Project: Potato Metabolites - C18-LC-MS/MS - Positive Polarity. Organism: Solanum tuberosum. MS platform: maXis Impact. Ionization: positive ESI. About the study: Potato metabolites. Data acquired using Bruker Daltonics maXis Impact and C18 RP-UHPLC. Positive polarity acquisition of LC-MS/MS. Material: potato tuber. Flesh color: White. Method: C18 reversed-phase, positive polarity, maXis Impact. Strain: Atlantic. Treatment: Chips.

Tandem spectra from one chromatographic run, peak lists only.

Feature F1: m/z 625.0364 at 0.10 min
[393.970,3]
[475.993,4]
[477.988,5]
[540.006,13]
[541.008,3]
[558.015,5]
[622.028,100]
[623.031,34]

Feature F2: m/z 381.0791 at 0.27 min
[115.093,5]
[160.106,8]
[163.089,5]
[167.079,5]
[174.109,6]
[208.970,5]
[209.959,6]
[210.965,5]
[221.044,5]
[231.136,7]
[234.139,5]
[248.897,5]
[250.948,6]
[252.014,6]
[293.164,8]
[320.178,5]
[379.160,5]
[381.079,100]

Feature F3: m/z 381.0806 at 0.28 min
[127.044,13]
[130.056,11]
[137.085,11]
[147.064,13]
[152.097,12]
[158.081,18]
[164.078,13]
[176.092,11]
[192.079,14]
[197.101,20]
[198.130,18]
[203.049,17]
[217.097,11]
[361.164,17]
[362.168,11]
[364.152,13]
[365.184,24]
[381.080,100]

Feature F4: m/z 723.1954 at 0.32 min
[104.070,5]
[381.080,100]
[382.083,13]
[383.080,13]
[622.028,5]

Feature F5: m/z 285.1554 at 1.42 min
[109.075,18]
[136.074,18]
[137.071,28]
[149.109,21]
[177.103,19]
[177.141,25]
[179.121,25]
[180.066,23]
[180.102,100]
[195.110,18]
[195.150,46]
[208.058,52]
[208.144,17]
[209.149,21]
[222.074,25]
[248.175,20]
[266.184,20]
[285.154,21]

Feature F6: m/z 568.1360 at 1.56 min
[112.080,14]
[130.046,19]
[142.032,15]
[170.032,21]
[177.034,100]
[187.033,14]
[197.037,17]
[215.051,15]
[231.046,68]
[232.051,13]
[235.021,23]
[243.046,28]
[245.062,33]
[288.063,13]
[306.076,14]
[421.083,22]
[475.090,18]
[565.201,15]

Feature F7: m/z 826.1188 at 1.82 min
[188.070,40]
[189.075,4]
[205.097,17]
[206.102,3]
[622.027,100]
[623.030,15]

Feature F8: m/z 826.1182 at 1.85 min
[188.070,40]
[189.072,5]
[205.097,21]
[206.100,4]
[622.028,100]
[623.030,14]

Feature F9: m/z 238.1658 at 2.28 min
[91.051,6]
[106.064,6]
[120.078,10]
[131.064,7]
[132.067,10]
[133.076,7]
[134.094,12]
[135.091,17]
[145.073,7]
[146.082,36]
[148.098,6]
[159.091,6]
[161.108,71]
[162.112,9]
[179.118,100]
[180.119,15]
[203.121,11]
[221.130,44]

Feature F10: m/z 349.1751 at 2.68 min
[83.086,19]
[107.060,19]
[133.073,20]
[170.053,20]
[171.964,16]
[174.121,19]
[184.085,16]
[188.068,21]
[195.090,18]
[201.051,20]
[227.121,16]
[245.128,28]
[260.121,20]
[263.141,24]
[291.131,17]
[301.160,16]
[331.164,22]
[349.175,100]

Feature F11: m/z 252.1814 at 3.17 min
[122.084,15]
[122.099,10]
[133.079,15]
[134.086,15]
[139.092,9]
[145.078,11]
[147.093,14]
[149.107,15]
[159.088,13]
[161.107,14]
[163.086,12]
[163.122,100]
[164.126,12]
[171.091,9]
[175.124,29]
[176.123,12]
[191.122,10]
[193.133,51]

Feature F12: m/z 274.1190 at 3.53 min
[105.018,5]
[129.072,11]
[130.067,12]
[144.080,7]
[146.061,11]
[154.065,7]
[156.079,42]
[160.077,7]
[169.076,100]
[170.079,23]
[174.079,10]
[184.076,26]
[189.100,8]
[197.072,8]
[201.060,5]
[201.103,9]
[215.081,64]
[216.084,11]

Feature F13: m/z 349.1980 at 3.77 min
[120.046,18]
[127.038,19]
[138.052,17]
[146.059,17]
[161.109,39]
[163.125,31]
[175.090,23]
[180.065,18]
[220.106,20]
[221.112,17]
[287.152,24]
[290.070,16]
[290.151,100]
[291.155,19]
[329.109,20]
[331.124,22]
[332.174,21]
[347.164,23]

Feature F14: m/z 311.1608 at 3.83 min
[133.074,48]
[135.094,52]
[145.077,62]
[147.091,44]
[161.108,100]
[163.088,54]
[171.092,70]
[175.088,46]
[189.101,50]
[201.100,50]
[204.086,45]
[207.111,90]
[215.081,45]
[215.116,50]
[225.127,56]
[251.143,52]
[263.136,44]
[311.159,44]

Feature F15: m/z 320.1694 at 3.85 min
[134.096,25]
[160.075,24]
[163.119,23]
[176.071,33]
[189.102,19]
[191.080,24]
[219.077,65]
[220.173,22]
[230.093,23]
[231.076,41]
[233.132,22]
[245.128,20]
[259.118,63]
[261.125,67]
[277.129,100]
[284.111,29]
[302.128,47]
[320.172,24]

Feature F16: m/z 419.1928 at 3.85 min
[114.104,61]
[136.075,45]
[137.072,40]
[138.059,29]
[148.114,31]
[223.103,32]
[224.109,44]
[226.126,33]
[256.132,43]
[258.116,28]
[272.126,51]
[286.143,28]
[300.123,60]
[316.154,39]
[342.146,41]
[359.170,79]
[360.148,40]
[419.191,100]

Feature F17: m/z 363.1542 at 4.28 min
[131.050,53]
[173.111,41]
[177.100,41]
[187.094,43]
[197.125,59]
[198.097,42]
[231.110,49]
[247.110,43]
[271.143,48]
[277.117,46]
[285.160,100]
[299.138,51]
[308.169,43]
[315.169,45]
[318.151,51]
[345.177,50]
[348.204,43]
[361.182,51]

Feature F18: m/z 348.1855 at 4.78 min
[120.083,24]
[123.043,77]
[124.046,24]
[134.067,24]
[161.073,20]
[162.058,19]
[163.082,20]
[165.053,48]
[174.078,21]
[191.090,27]
[222.112,100]
[223.118,24]
[241.095,40]
[255.112,42]
[272.142,23]
[289.146,22]
[293.188,32]
[346.188,24]

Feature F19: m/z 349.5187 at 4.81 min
[110.071,99]
[123.044,44]
[136.075,55]
[145.026,24]
[163.038,26]
[165.053,22]
[212.111,14]
[213.090,14]
[222.112,39]
[223.113,20]
[234.119,20]
[235.118,30]
[251.143,22]
[255.109,100]
[256.111,24]
[263.141,17]
[272.136,41]
[273.139,14]

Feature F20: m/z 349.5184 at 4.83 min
[91.054,19]
[110.072,68]
[112.087,24]
[119.049,22]
[136.075,80]
[138.068,26]
[146.060,21]
[179.080,24]
[190.131,18]
[196.063,20]
[213.088,28]
[222.113,44]
[234.122,29]
[251.149,17]
[255.109,100]
[263.137,24]
[272.137,43]
[343.202,19]

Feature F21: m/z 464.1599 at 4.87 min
[103.056,11]
[107.054,12]
[121.065,12]
[131.050,100]
[132.049,12]
[133.071,13]
[163.077,22]
[177.054,13]
[186.088,12]
[217.101,12]
[245.092,11]
[298.142,16]
[302.142,17]
[333.154,15]
[371.159,12]
[375.164,12]
[421.207,12]
[437.134,14]

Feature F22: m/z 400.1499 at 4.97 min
[120.046,9]
[130.065,32]
[131.051,9]
[144.078,9]
[146.060,42]
[159.086,9]
[162.090,8]
[175.080,8]
[188.071,100]
[189.073,14]
[236.056,15]
[267.115,14]
[295.110,10]
[297.123,14]
[323.103,13]
[324.105,10]
[337.114,9]
[347.108,16]

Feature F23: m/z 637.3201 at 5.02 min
[86.098,17]
[106.984,19]
[120.083,24]
[163.041,70]
[166.107,21]
[175.118,20]
[191.148,28]
[219.148,100]
[222.114,70]
[291.169,18]
[293.186,91]
[294.193,30]
[303.180,18]
[418.175,20]
[457.285,32]
[458.277,39]
[635.293,23]
[637.322,63]

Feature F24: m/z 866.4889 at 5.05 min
[157.039,12]
[216.070,10]
[248.086,27]
[313.173,10]
[345.142,14]
[347.169,9]
[386.171,11]
[412.191,11]
[465.113,10]
[481.154,11]
[532.255,11]
[570.782,9]
[688.422,10]
[714.749,11]
[733.293,11]
[789.906,10]
[864.480,14]
[866.492,100]

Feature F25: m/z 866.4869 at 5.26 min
[110.072,2]
[129.105,1]
[131.051,2]
[142.091,2]
[185.094,2]
[213.161,3]
[335.131,2]
[418.151,2]
[419.192,2]
[523.148,3]
[567.170,2]
[601.277,2]
[677.350,1]
[702.833,2]
[803.115,2]
[862.447,2]
[863.488,2]
[866.487,100]

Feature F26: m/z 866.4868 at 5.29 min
[185.175,7]
[188.073,9]
[233.111,11]
[237.093,7]
[356.110,7]
[393.708,9]
[417.126,9]
[434.212,8]
[623.353,8]
[645.635,7]
[662.784,8]
[669.352,8]
[693.089,9]
[735.879,7]
[757.399,8]
[851.359,8]
[864.464,12]
[866.484,100]

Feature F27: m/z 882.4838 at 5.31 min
[149.140,2]
[261.128,3]
[334.033,2]
[428.321,2]
[450.398,3]
[494.214,2]
[639.210,2]
[687.854,2]
[690.871,2]
[817.737,2]
[825.579,2]
[840.316,2]
[876.349,2]
[878.340,3]
[878.443,2]
[879.486,2]
[880.469,3]
[882.485,100]

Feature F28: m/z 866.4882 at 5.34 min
[96.059,1]
[97.024,1]
[110.071,1]
[170.092,1]
[323.109,1]
[393.282,1]
[411.331,1]
[437.217,1]
[613.745,1]
[655.265,1]
[709.989,1]
[794.276,1]
[820.468,1]
[847.310,1]
[850.468,1]
[863.452,1]
[864.463,5]
[866.488,100]

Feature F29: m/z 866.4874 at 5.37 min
[110.072,15]
[120.080,7]
[212.128,8]
[377.164,7]
[378.162,9]
[435.128,7]
[435.163,12]
[563.218,11]
[642.204,7]
[834.962,8]
[846.546,9]
[858.552,7]
[859.352,7]
[862.451,13]
[863.379,8]
[863.463,17]
[864.463,15]
[866.485,100]

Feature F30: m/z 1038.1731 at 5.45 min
[110.072,15]
[127.084,13]
[159.092,22]
[176.082,27]
[183.147,17]
[221.104,95]
[222.102,21]
[249.099,100]
[250.098,25]
[261.123,13]
[320.133,31]
[435.162,70]
[436.167,21]
[929.615,16]
[994.393,13]
[1019.394,17]
[1019.652,18]
[1038.168,48]

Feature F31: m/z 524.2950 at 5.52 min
[85.028,8]
[112.050,6]
[115.042,5]
[129.056,5]
[137.029,4]
[145.046,6]
[147.063,7]
[158.119,5]
[180.091,5]
[184.073,5]
[199.104,4]
[296.023,4]
[333.126,4]
[398.339,100]
[399.344,39]
[400.349,8]
[415.127,4]
[453.739,6]

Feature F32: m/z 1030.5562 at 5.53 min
[185.140,6]
[207.116,6]
[232.097,6]
[242.249,6]
[394.158,6]
[537.271,6]
[630.223,6]
[645.099,6]
[656.324,6]
[677.096,6]
[680.883,6]
[688.161,8]
[823.688,6]
[890.853,6]
[906.272,7]
[961.537,6]
[1027.175,7]
[1030.555,100]

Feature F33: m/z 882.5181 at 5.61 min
[98.094,7]
[120.084,8]
[130.073,10]
[151.086,7]
[220.140,8]
[221.104,9]
[230.091,8]
[271.226,7]
[354.075,8]
[391.136,7]
[462.176,8]
[539.325,7]
[553.243,8]
[836.665,7]
[854.176,8]
[865.458,10]
[872.298,7]
[882.522,100]

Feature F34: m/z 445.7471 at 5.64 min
[398.342,100]
[399.345,31]
[400.348,7]
[445.747,14]

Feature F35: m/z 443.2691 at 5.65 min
[129.055,3]
[398.342,100]
[399.345,27]
[400.347,5]

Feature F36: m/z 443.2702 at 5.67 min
[85.029,6]
[129.054,3]
[398.342,100]
[399.345,32]
[400.347,5]

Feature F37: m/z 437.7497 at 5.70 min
[85.028,4]
[98.095,8]
[111.044,5]
[129.054,6]
[147.063,3]
[239.090,4]
[398.340,100]
[399.344,37]
[400.347,8]
[437.750,12]

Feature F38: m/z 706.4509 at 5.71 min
[84.080,1]
[98.098,1]
[194.106,1]
[214.093,1]
[272.095,1]
[319.090,1]
[336.198,1]
[356.196,1]
[389.714,1]
[398.100,1]
[527.888,1]
[553.154,1]
[622.030,1]
[643.238,1]
[647.319,1]
[701.353,1]
[704.441,1]
[706.450,100]

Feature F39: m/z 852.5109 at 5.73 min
[850.494,1]
[852.511,100]

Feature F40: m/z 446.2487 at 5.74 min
[81.068,7]
[84.082,7]
[85.027,7]
[103.043,6]
[115.038,5]
[151.042,5]
[155.161,5]
[184.110,6]
[277.077,5]
[318.163,5]
[325.798,5]
[367.337,6]
[398.343,100]
[399.345,73]
[400.343,14]
[401.353,6]
[437.736,5]
[446.248,25]

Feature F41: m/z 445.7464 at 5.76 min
[98.097,4]
[129.054,3]
[147.064,7]
[398.340,100]
[399.344,27]
[400.347,8]
[445.746,25]

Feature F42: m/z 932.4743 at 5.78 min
[184.089,6]
[221.759,6]
[227.097,5]
[242.026,7]
[264.096,5]
[272.337,5]
[363.115,6]
[370.163,8]
[701.958,7]
[706.451,11]
[707.453,10]
[729.711,5]
[852.225,7]
[874.513,5]
[900.123,6]
[914.466,7]
[930.119,8]
[932.474,100]

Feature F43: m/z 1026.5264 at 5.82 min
[120.076,15]
[177.118,14]
[221.105,19]
[249.100,16]
[320.130,25]
[578.982,15]
[750.160,17]
[941.133,13]
[947.267,14]
[989.151,14]
[1004.645,13]
[1008.152,13]
[1016.738,15]
[1023.670,16]
[1023.923,25]
[1024.150,15]
[1024.653,16]
[1026.520,100]

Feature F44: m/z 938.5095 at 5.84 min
[126.057,1]
[129.052,1]
[189.075,3]
[274.099,1]
[303.085,1]
[373.137,1]
[398.337,1]
[534.216,1]
[563.806,1]
[622.068,1]
[671.370,1]
[868.514,1]
[894.518,7]
[895.516,4]
[897.514,1]
[920.978,1]
[933.893,2]
[938.509,100]

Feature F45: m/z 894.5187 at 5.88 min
[142.038,1]
[229.052,1]
[233.136,1]
[243.135,1]
[257.134,1]
[338.301,1]
[346.058,1]
[413.103,1]
[525.191,2]
[606.275,1]
[682.789,1]
[697.335,1]
[783.208,1]
[877.697,1]
[885.384,1]
[890.669,1]
[892.503,1]
[894.519,100]

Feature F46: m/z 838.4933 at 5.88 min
[85.027,13]
[136.095,9]
[160.096,12]
[197.085,9]
[197.140,9]
[215.136,9]
[219.094,9]
[230.994,10]
[245.126,10]
[434.995,10]
[435.176,11]
[503.181,13]
[523.498,10]
[592.238,10]
[602.006,12]
[605.306,11]
[831.279,11]
[838.487,100]

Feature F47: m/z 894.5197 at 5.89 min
[130.069,1]
[163.063,1]
[173.134,1]
[201.130,1]
[269.190,1]
[480.091,1]
[497.972,1]
[499.175,1]
[583.632,1]
[668.632,1]
[697.292,1]
[697.335,1]
[709.342,1]
[735.458,1]
[822.730,1]
[834.601,1]
[892.499,2]
[894.520,100]

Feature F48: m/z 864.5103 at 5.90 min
[129.100,10]
[142.079,11]
[159.086,11]
[279.003,11]
[306.132,12]
[341.171,15]
[369.020,14]
[461.949,13]
[462.180,10]
[526.235,11]
[590.275,11]
[593.230,17]
[627.167,11]
[666.079,12]
[735.249,11]
[777.188,10]
[829.588,10]
[864.509,100]

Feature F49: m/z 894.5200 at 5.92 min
[892.490,1]
[894.520,100]

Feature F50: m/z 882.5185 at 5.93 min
[120.084,4]
[139.085,4]
[156.081,5]
[207.044,4]
[269.947,5]
[385.279,4]
[391.175,5]
[405.128,4]
[410.191,5]
[410.296,6]
[493.496,4]
[581.154,5]
[721.158,5]
[772.859,4]
[879.336,6]
[880.495,17]
[880.863,4]
[882.518,100]

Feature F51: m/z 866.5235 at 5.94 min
[147.128,2]
[211.153,2]
[256.092,2]
[303.037,2]
[309.138,1]
[328.117,1]
[441.154,1]
[514.556,1]
[609.118,2]
[690.275,1]
[850.502,2]
[854.165,1]
[857.084,2]
[858.418,2]
[863.273,1]
[864.414,2]
[864.514,3]
[866.522,100]

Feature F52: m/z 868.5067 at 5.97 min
[132.981,2]
[136.076,3]
[138.076,3]
[159.096,3]
[287.199,3]
[297.112,3]
[447.020,3]
[453.899,3]
[697.125,3]
[720.501,3]
[734.359,2]
[760.236,2]
[826.739,2]
[850.821,3]
[863.143,2]
[865.932,5]
[866.521,66]
[868.504,100]

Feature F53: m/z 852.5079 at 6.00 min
[86.103,3]
[91.055,2]
[93.048,2]
[129.062,3]
[170.084,2]
[177.051,2]
[177.099,2]
[221.120,2]
[365.689,2]
[462.146,2]
[517.238,2]
[525.642,2]
[610.031,2]
[630.837,2]
[673.267,2]
[744.030,2]
[850.489,17]
[852.508,100]

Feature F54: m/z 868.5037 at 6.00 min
[120.080,7]
[131.067,6]
[147.160,7]
[150.137,6]
[178.021,6]
[208.081,10]
[356.117,10]
[512.204,6]
[515.219,7]
[546.101,10]
[565.115,6]
[663.147,8]
[799.777,9]
[852.004,7]
[856.979,7]
[861.771,9]
[866.526,24]
[868.505,100]

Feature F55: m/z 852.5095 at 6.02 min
[129.112,3]
[130.069,3]
[170.128,3]
[175.157,4]
[202.101,3]
[203.078,3]
[343.975,3]
[357.142,3]
[375.060,3]
[451.276,4]
[458.021,3]
[608.269,3]
[623.591,3]
[635.825,3]
[688.735,3]
[731.849,3]
[850.493,13]
[852.508,100]

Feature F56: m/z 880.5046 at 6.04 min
[120.079,23]
[132.995,14]
[196.045,11]
[241.130,11]
[286.004,11]
[429.287,14]
[463.202,16]
[517.351,10]
[615.051,10]
[622.027,29]
[622.066,17]
[623.547,14]
[690.191,11]
[722.968,13]
[766.878,12]
[789.129,11]
[869.833,12]
[880.505,100]

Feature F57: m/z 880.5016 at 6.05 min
[173.126,6]
[186.123,8]
[227.094,5]
[233.099,5]
[244.178,5]
[249.118,6]
[280.210,5]
[453.103,5]
[470.165,5]
[477.119,5]
[491.083,5]
[503.092,5]
[509.512,6]
[519.248,6]
[569.220,6]
[619.566,5]
[751.037,6]
[880.506,100]

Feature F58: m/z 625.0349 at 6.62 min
[331.954,3]
[393.969,5]
[415.977,4]
[455.985,4]
[475.994,5]
[477.988,6]
[540.005,13]
[541.007,6]
[558.015,5]
[622.028,100]
[623.031,36]

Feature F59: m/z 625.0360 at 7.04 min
[331.954,3]
[393.969,4]
[413.976,3]
[455.987,3]
[475.994,5]
[477.987,7]
[540.006,20]
[541.009,5]
[558.016,6]
[622.029,100]
[623.030,39]

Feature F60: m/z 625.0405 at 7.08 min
[393.970,5]
[413.975,3]
[475.991,4]
[477.988,7]
[540.003,17]
[541.006,4]
[558.017,6]
[622.028,100]
[623.031,31]

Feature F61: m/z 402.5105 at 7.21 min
[83.048,10]
[91.052,19]
[93.069,9]
[100.954,8]
[105.069,48]
[106.074,17]
[115.964,12]
[117.057,11]
[117.960,19]
[119.049,100]
[120.052,19]
[121.063,30]
[137.055,9]
[229.917,10]
[265.111,8]
[284.031,8]
[305.993,10]
[331.953,9]

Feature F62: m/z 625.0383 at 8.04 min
[393.971,4]
[415.973,4]
[455.987,3]
[475.997,4]
[477.988,6]
[540.007,14]
[541.009,4]
[558.018,6]
[622.028,100]
[623.031,38]

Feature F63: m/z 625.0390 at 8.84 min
[393.968,4]
[413.976,4]
[455.985,3]
[475.991,3]
[477.990,7]
[540.003,15]
[541.009,3]
[558.016,5]
[622.028,100]
[623.030,30]

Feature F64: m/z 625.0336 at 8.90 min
[393.971,5]
[415.973,4]
[455.987,4]
[475.995,3]
[477.989,6]
[540.005,14]
[541.009,5]
[558.016,6]
[622.028,100]
[623.030,37]

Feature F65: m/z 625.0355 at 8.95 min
[331.951,4]
[393.970,4]
[415.972,3]
[455.990,4]
[475.994,4]
[477.989,6]
[540.005,20]
[541.009,4]
[558.016,4]
[622.028,100]
[623.030,38]

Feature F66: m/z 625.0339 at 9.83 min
[289.945,3]
[393.969,6]
[455.984,3]
[475.994,3]
[477.988,7]
[540.006,15]
[541.011,5]
[558.016,6]
[622.029,100]
[623.031,41]

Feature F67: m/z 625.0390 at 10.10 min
[331.955,4]
[393.969,5]
[475.991,4]
[477.988,6]
[540.006,17]
[541.008,4]
[558.015,6]
[622.029,100]
[623.032,38]

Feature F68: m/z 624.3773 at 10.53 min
[393.970,3]
[475.994,4]
[477.989,7]
[540.006,18]
[558.017,5]
[622.029,100]

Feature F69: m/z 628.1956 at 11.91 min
[149.044,10]
[207.031,20]
[223.064,60]
[224.065,11]
[225.045,30]
[266.999,17]
[267.998,10]
[281.049,30]
[285.010,36]
[286.011,14]
[297.079,10]
[299.062,38]
[301.056,14]
[355.068,100]
[356.071,39]
[357.065,16]
[359.027,22]
[371.105,20]

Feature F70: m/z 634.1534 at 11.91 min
[162.911,14]
[223.059,26]
[224.063,21]
[225.054,16]
[227.046,21]
[269.013,15]
[287.009,20]
[288.019,18]
[301.062,19]
[304.028,15]
[355.065,26]
[356.056,19]
[356.081,15]
[358.067,24]
[360.072,15]
[361.023,15]
[417.032,15]
[634.149,100]

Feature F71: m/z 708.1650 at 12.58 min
[123.053,44]
[149.137,35]
[162.056,29]
[191.041,23]
[285.013,38]
[287.007,37]
[288.012,30]
[292.238,32]
[299.074,37]
[300.068,27]
[356.063,45]
[359.046,25]
[361.025,32]
[361.057,51]
[409.132,34]
[622.063,26]
[691.310,25]
[708.165,100]

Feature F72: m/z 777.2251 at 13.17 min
[149.049,10]
[223.064,28]
[281.048,22]
[283.053,12]
[285.011,17]
[286.002,10]
[297.085,21]
[299.061,35]
[355.070,100]
[356.069,18]
[357.065,21]
[359.031,29]
[360.032,16]
[361.039,10]
[371.095,23]
[372.113,12]
[429.082,23]
[431.094,14]

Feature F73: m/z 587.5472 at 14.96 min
[90.977,13]
[101.066,9]
[162.041,6]
[170.027,7]
[202.048,8]
[203.054,7]
[237.007,7]
[243.942,6]
[280.986,10]
[291.916,6]
[317.111,9]
[365.110,6]
[423.081,6]
[454.963,6]
[544.996,7]
[569.126,7]
[585.421,7]
[587.546,100]
